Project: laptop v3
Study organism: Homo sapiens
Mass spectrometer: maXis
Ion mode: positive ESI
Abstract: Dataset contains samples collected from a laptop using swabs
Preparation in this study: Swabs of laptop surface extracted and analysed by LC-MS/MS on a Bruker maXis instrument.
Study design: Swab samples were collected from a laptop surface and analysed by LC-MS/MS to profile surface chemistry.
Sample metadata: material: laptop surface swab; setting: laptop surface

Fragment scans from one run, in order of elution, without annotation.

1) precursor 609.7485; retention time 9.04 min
strong (>30%): 609.7496
medium (5-30%): 209.0907 226.9518 291.9030 302.2047 329.2019 339.0378 365.1292 428.2816 523.3769 554.9462 605.0652 607.4638 607.9349

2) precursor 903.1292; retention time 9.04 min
strong (>30%): 226.9526 430.9186 903.1229
medium (5-30%): 265.9619 294.9439 362.9286 440.7787 498.8898 560.5241 702.8504 770.8508 833.5835 899.6971 900.4056

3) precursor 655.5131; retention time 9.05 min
strong (>30%): 655.5068
medium (5-30%): 171.0709 258.9510 361.2346 365.1263 376.2207 401.2365 610.0599 618.4431 626.8431 628.7552 652.1505 653.0746 653.4752

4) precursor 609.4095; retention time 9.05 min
strong (>30%): 609.4111
medium (5-30%): 49.9590 94.0663 162.0259 197.9682 265.9588 329.2054 339.0424 438.7737 573.4087 606.6365 607.3930 607.4431 607.4925

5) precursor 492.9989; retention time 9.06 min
strong (>30%): 493.0002
medium (5-30%): 158.9651 203.0236 221.0765 226.9528 261.0704 317.1465 335.1397 355.3215 359.1174 361.7903 475.3563 491.2594 491.4072

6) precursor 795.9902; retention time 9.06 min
strong (>30%): 727.5006 728.0065 728.5157 792.5399
medium (5-30%): 158.9676 226.9466 365.1426 691.4521 713.1558 729.0130 729.5258 793.0428 793.5342 794.0312

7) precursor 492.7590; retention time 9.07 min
strong (>30%): 492.7558
medium (5-30%): 95.1010 130.0086 158.9919 194.0912 199.0401 217.1197 259.1652 277.3041 286.0955 353.1225 353.2234 359.3682 453.4508

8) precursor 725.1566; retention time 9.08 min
strong (>30%): 720.2152 721.6875 721.9114 722.7144 722.9398

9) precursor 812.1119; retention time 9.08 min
strong (>30%): 226.9888 266.0085 267.0128 727.6406 728.1391 728.6465
medium (5-30%): 158.9914 334.0301 430.9928 470.0121 729.1436 743.8173 809.7426 809.8202

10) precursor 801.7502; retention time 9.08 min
strong (>30%): 226.9927 801.7415
medium (5-30%): 176.0700 294.9933 334.0410 363.0171 727.6501 728.1401 728.6555 729.1301 770.6474 799.6894 799.7375 799.7557

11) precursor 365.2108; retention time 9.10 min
strong (>30%): 49.0238 158.9957 163.1054 205.1719 226.9945 242.1345 252.7479 263.3147 265.1476 292.0019 350.7794 363.2313 363.2854 363.3206

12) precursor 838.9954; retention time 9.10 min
strong (>30%): 226.9925 362.9912 430.9957 566.9840
medium (5-30%): 266.0135 402.0102 431.0613 431.9948 470.0073 498.9948 634.9965 661.5827 807.2097 836.7191
